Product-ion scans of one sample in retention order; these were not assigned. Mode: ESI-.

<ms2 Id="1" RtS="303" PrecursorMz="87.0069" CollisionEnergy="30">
<mz>59.012 63.158 63.261 69.391 81.972 87.007</mz>
<I>3.5 1.6 1.9 8.8 1.7 100.0</I>
</ms2>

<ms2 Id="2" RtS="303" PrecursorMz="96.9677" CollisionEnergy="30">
<mz>78.957 96.968</mz>
<I>100.0 18.7</I>
</ms2>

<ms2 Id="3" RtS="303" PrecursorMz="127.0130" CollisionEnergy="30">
<mz>68.911 82.028 84.044 85.028 86.023 103.959 127.013</mz>
<I>12.8 19.4 7.5 4.2 3.9 3.3 100.0</I>
</ms2>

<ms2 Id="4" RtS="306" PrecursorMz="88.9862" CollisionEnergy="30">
<mz>59.012 60.991 71.012 87.007 88.986</mz>
<I>3.8 100.0 8.8 7.9 62.3</I>
</ms2>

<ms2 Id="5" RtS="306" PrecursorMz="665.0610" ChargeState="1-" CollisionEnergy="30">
<mz>73.898 214.933 215.941 228.937 230.952 231.954 232.943 237.019 256.966 262.921 262.946 282.017 307.997 311.992 313.988 314.996 316.001 326.007 341.984 357.980 358.987 359.994 360.995 391.966 392.968 647.053 665.061</mz>
<I>2.3 2.6 7.1 4.3 97.2 5.3 4.7 2.8 9.3 3.8 13.8 4.5 2.8 5.4 2.8 7.3 6.2 19.6 7.1 2.6 28.2 100.0 12.0 17.5 2.4 4.3 53.6</I>
</ms2>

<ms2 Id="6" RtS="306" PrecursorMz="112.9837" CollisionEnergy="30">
<mz>68.994 69.033 71.012 85.028 112.984</mz>
<I>100.0 25.1 2.4 16.9 5.9</I>
</ms2>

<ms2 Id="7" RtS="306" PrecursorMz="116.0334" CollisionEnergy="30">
<mz>59.012 71.048 72.044 73.028 74.023 88.038 98.023 99.007 99.924 116.033</mz>
<I>5.3 2.4 4.0 100.0 4.7 3.7 3.6 9.6 13.2 12.7</I>
</ms2>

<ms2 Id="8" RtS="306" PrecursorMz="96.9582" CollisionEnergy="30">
<mz>78.957 96.958</mz>
<I>100.0 43.0</I>
</ms2>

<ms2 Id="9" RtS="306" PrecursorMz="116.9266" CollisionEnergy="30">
<mz>59.012 71.048 72.007 73.028 74.023 74.031 99.007 99.924 116.927</mz>
<I>3.7 2.5 2.8 94.6 5.5 2.6 8.6 13.3 100.0</I>
</ms2>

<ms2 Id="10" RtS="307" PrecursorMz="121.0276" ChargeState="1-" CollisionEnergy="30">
<mz>66.033 68.924 93.033 94.028 121.028</mz>
<I>0.8 1.2 0.8 16.1 100.0</I>
</ms2>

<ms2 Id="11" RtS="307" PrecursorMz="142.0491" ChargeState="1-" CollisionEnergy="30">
<mz>99.043 125.036 142.049</mz>
<I>7.4 3.8 100.0</I>
</ms2>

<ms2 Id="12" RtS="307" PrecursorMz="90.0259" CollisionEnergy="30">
<mz>55.908 59.999 60.991 61.995 62.996 82.943 90.026</mz>
<I>1.7 1.7 13.4 13.3 3.9 1.8 100.0</I>
</ms2>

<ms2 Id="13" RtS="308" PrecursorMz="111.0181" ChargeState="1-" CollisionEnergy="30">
<mz>59.091 67.017 67.028 68.012 68.024 69.929 71.017 111.018</mz>
<I>0.7 1.2 1.5 1.5 0.7 1.1 0.6 100.0</I>
</ms2>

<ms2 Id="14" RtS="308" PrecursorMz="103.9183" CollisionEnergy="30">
<mz>59.012 72.007 72.991 74.023 75.007 87.923 103.918</mz>
<I>3.0 0.5 7.3 0.6 7.1 2.9 100.0</I>
</ms2>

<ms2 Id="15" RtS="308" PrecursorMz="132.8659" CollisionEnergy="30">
<mz>71.012 92.024 107.034 115.002 115.918 132.866</mz>
<I>2.7 4.7 23.2 2.2 1.0 100.0</I>
</ms2>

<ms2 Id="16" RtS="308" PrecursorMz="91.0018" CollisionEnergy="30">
<mz>62.996 65.013 71.024</mz>
<I>100.0 81.3 24.0</I>
</ms2>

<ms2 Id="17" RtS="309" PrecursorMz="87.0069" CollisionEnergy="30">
<mz>59.012 69.088 74.573 87.007</mz>
<I>6.9 7.2 1.6 100.0</I>
</ms2>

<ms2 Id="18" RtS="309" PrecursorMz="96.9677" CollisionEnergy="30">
<mz>78.957 96.968</mz>
<I>100.0 18.3</I>
</ms2>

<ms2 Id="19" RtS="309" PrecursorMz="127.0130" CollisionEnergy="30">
<mz>82.028 83.048 84.043 86.023 96.122 103.053 123.895 127.013</mz>
<I>18.6 6.0 7.4 3.4 3.4 3.0 3.4 100.0</I>
</ms2>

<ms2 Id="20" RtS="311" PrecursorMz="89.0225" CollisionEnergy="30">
<mz>59.012 60.991 71.012 87.007 89.023</mz>
<I>1.2 27.0 1.4 1.3 100.0</I>
</ms2>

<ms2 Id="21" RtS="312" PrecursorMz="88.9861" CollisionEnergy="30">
<mz>59.012 60.991 71.012 87.007 88.986</mz>
<I>3.5 100.0 9.3 6.5 57.2</I>
</ms2>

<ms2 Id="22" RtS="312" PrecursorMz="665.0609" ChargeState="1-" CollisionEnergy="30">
<mz>73.898 214.933 215.941 228.933 229.954 230.952 231.953 232.943 237.019 256.965 262.922 262.942 282.017 307.997 311.991 313.988 314.997 316.001 326.007 341.983 357.981 358.987 359.994 360.995 391.966 536.018 647.046 665.061</mz>
<I>2.5 3.4 7.5 3.4 2.1 93.2 5.1 5.2 3.3 10.0 7.2 10.6 5.3 2.6 5.6 2.8 7.2 4.5 20.3 6.5 3.1 24.3 100.0 10.2 19.9 3.2 4.3 62.3</I>
</ms2>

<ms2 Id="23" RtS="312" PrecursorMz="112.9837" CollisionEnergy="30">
<mz>57.033 68.994 69.033 71.012 72.007 85.028 112.983</mz>
<I>2.6 100.0 18.8 3.5 2.7 13.5 6.2</I>
</ms2>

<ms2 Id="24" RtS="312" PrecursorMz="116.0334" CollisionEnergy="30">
<mz>59.012 71.048 72.044 73.028 74.023 88.039 98.023 99.007 99.924 116.033</mz>
<I>4.6 2.8 3.2 100.0 5.9 3.9 3.0 9.9 15.3 13.0</I>
</ms2>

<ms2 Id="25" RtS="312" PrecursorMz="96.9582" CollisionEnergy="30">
<mz>78.957 96.958</mz>
<I>100.0 47.4</I>
</ms2>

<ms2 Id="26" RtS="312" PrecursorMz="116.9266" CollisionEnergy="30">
<mz>59.012 71.048 72.007 73.028 74.023 74.031 99.007 99.924 116.927</mz>
<I>4.5 2.3 3.8 99.6 6.4 2.7 10.5 12.8 100.0</I>
</ms2>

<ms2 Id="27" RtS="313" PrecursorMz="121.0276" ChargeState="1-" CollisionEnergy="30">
<mz>66.033 68.923 93.033 94.028 108.020 121.028</mz>
<I>0.9 1.1 0.8 16.4 1.1 100.0</I>
</ms2>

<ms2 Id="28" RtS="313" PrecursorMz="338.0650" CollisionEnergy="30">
<mz>74.023 86.023 90.931 96.968 102.947 108.913 123.055 127.049 128.033 143.044 145.060 146.937 147.938 152.903 179.045 181.060 190.927 199.070 209.022 210.087 212.102 254.078 256.093 263.033 272.088 274.103 320.054 338.066</mz>
<I>12.1 6.5 13.3 8.4 45.5 10.6 6.4 6.1 51.2 27.4 21.3 100.0 9.3 13.6 7.9 22.4 38.2 14.4 6.5 7.0 7.1 11.2 12.4 8.8 33.7 8.2 6.0 29.4</I>
</ms2>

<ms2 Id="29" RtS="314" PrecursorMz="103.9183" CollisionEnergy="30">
<mz>59.012 72.991 75.007 87.923 103.918</mz>
<I>2.3 8.0 5.7 3.3 100.0</I>
</ms2>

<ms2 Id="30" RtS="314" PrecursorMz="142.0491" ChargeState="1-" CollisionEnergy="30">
<mz>99.043 100.038 123.900 125.050 125.059 142.049</mz>
<I>9.4 6.0 5.3 4.9 9.3 100.0</I>
</ms2>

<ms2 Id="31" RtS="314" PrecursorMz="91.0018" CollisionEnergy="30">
<mz>62.996 65.013</mz>
<I>100.0 79.1</I>
</ms2>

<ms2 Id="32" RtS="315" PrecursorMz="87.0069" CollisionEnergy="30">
<mz>59.012 69.086 69.090 87.007</mz>
<I>3.4 3.8 3.7 100.0</I>
</ms2>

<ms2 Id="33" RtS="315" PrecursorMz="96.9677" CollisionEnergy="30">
<mz>78.957 96.968</mz>
<I>100.0 18.1</I>
</ms2>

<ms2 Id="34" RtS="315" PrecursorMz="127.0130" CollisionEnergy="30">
<mz>51.055 63.981 82.028 84.043 85.028 86.023 127.013</mz>
<I>3.3 3.7 21.5 6.5 6.5 6.6 100.0</I>
</ms2>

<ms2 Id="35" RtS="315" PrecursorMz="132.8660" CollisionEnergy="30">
<mz>59.012 71.012 92.024 107.034 115.002 115.919 132.866</mz>
<I>0.6 2.5 6.6 30.0 2.7 1.4 100.0</I>
</ms2>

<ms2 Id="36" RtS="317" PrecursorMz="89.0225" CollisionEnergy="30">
<mz>50.076 60.991 71.012 87.007 89.023</mz>
<I>0.8 33.2 3.6 0.8 100.0</I>
</ms2>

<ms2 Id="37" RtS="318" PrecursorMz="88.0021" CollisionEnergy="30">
<mz>60.991 71.012</mz>
<I>100.0 4.6</I>
</ms2>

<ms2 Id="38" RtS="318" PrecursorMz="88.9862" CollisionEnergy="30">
<mz>59.012 60.991 71.012 87.007 88.986</mz>
<I>4.7 100.0 7.9 5.2 62.2</I>
</ms2>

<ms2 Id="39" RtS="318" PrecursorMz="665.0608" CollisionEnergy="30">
<mz>73.898 214.933 215.941 228.934 230.952 231.954 232.943 237.019 256.965 262.922 262.942 282.015 307.997 311.992 313.989 314.997 316.000 326.007 341.983 357.979 358.987 359.994 360.995 361.995 391.966 536.016 647.050 665.061</mz>
<I>2.2 2.4 6.6 3.6 91.2 4.6 3.0 3.2 9.2 6.4 9.9 3.4 4.1 4.6 2.2 8.4 4.2 19.7 4.7 2.9 22.6 100.0 8.9 2.3 19.1 3.1 4.7 56.5</I>
</ms2>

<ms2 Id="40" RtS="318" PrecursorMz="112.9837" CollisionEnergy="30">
<mz>68.994 69.033 71.012 72.007 85.028 95.950 112.983</mz>
<I>100.0 22.0 2.6 2.1 18.1 2.8 8.2</I>
</ms2>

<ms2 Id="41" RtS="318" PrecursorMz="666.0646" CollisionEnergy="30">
<mz>184.931 214.933 215.941 216.969 230.929 230.952 231.954 232.952 237.019 256.965 262.945 263.946 264.923 314.998 316.995 326.007 327.010 341.985 343.986 358.987 359.994 360.995 361.995 391.967 392.968 393.964 648.053 666.064</mz>
<I>6.0 2.6 5.4 22.4 2.7 90.1 37.3 100.0 4.6 8.1 13.8 5.7 24.0 11.2 4.9 20.1 9.7 4.6 4.6 45.8 75.8 64.5 81.8 11.4 13.4 7.6 6.2 71.7</I>
</ms2>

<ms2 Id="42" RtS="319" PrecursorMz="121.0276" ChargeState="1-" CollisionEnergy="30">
<mz>66.033 93.033 94.028 108.020 121.028</mz>
<I>1.0 0.8 17.9 1.1 100.0</I>
</ms2>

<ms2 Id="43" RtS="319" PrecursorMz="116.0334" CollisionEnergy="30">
<mz>59.012 71.048 72.043 73.028 74.023 88.039 98.023 99.007 99.924 116.034</mz>
<I>5.6 3.4 4.1 100.0 6.3 4.0 3.8 9.4 17.2 13.3</I>
</ms2>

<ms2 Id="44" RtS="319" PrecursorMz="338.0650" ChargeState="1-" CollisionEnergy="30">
<mz>74.023 86.023 90.932 96.968 102.947 123.054 128.033 143.044 145.060 146.044 146.937 152.903 155.081 167.044 179.044 181.060 190.927 199.071 209.022 210.087 212.102 254.076 256.093 263.033 272.088 274.104 320.056 338.065</mz>
<I>18.9 15.3 9.5 13.3 48.4 12.5 66.5 45.5 35.1 7.3 100.0 11.5 7.9 7.4 10.2 34.0 39.0 18.4 9.9 11.1 10.4 14.5 19.8 15.0 45.4 14.1 13.1 50.8</I>
</ms2>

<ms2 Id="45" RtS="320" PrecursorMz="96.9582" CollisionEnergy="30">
<mz>78.957 96.958</mz>
<I>100.0 47.6</I>
</ms2>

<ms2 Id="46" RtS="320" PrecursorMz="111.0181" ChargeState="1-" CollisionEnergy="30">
<mz>59.038 67.028 68.012 68.031 69.932 70.028 111.018</mz>
<I>0.7 1.6 1.5 0.7 0.9 0.6 100.0</I>
</ms2>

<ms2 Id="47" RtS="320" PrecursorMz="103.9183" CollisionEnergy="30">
<mz>59.012 72.991 74.023 75.007 87.924 103.918</mz>
<I>2.7 7.7 0.7 6.6 2.3 100.0</I>
</ms2>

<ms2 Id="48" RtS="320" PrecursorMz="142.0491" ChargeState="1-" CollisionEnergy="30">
<mz>59.012 71.048 99.043 142.049</mz>
<I>7.5 8.9 24.0 100.0</I>
</ms2>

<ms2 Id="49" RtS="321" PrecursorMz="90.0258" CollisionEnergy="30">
<mz>60.991 61.995 62.996 72.015 90.026</mz>
<I>9.8 9.6 3.3 2.5 100.0</I>
</ms2>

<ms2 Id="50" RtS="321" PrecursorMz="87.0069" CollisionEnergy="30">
<mz>52.058 57.055 59.012 69.090 87.007</mz>
<I>1.3 1.3 6.0 6.5 100.0</I>
</ms2>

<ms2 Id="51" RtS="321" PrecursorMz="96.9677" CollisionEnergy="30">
<mz>78.957 96.968</mz>
<I>100.0 17.9</I>
</ms2>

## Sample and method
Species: Homo sapiens
Method: negative mode, HSS T3 reversed phase
Treatment: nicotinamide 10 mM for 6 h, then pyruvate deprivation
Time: 72 h pyruvate deprivation
Strain: RKO
Genotype: SIRT3 knockdown (shSIRT3)
Material: colorectal cancer cells
Data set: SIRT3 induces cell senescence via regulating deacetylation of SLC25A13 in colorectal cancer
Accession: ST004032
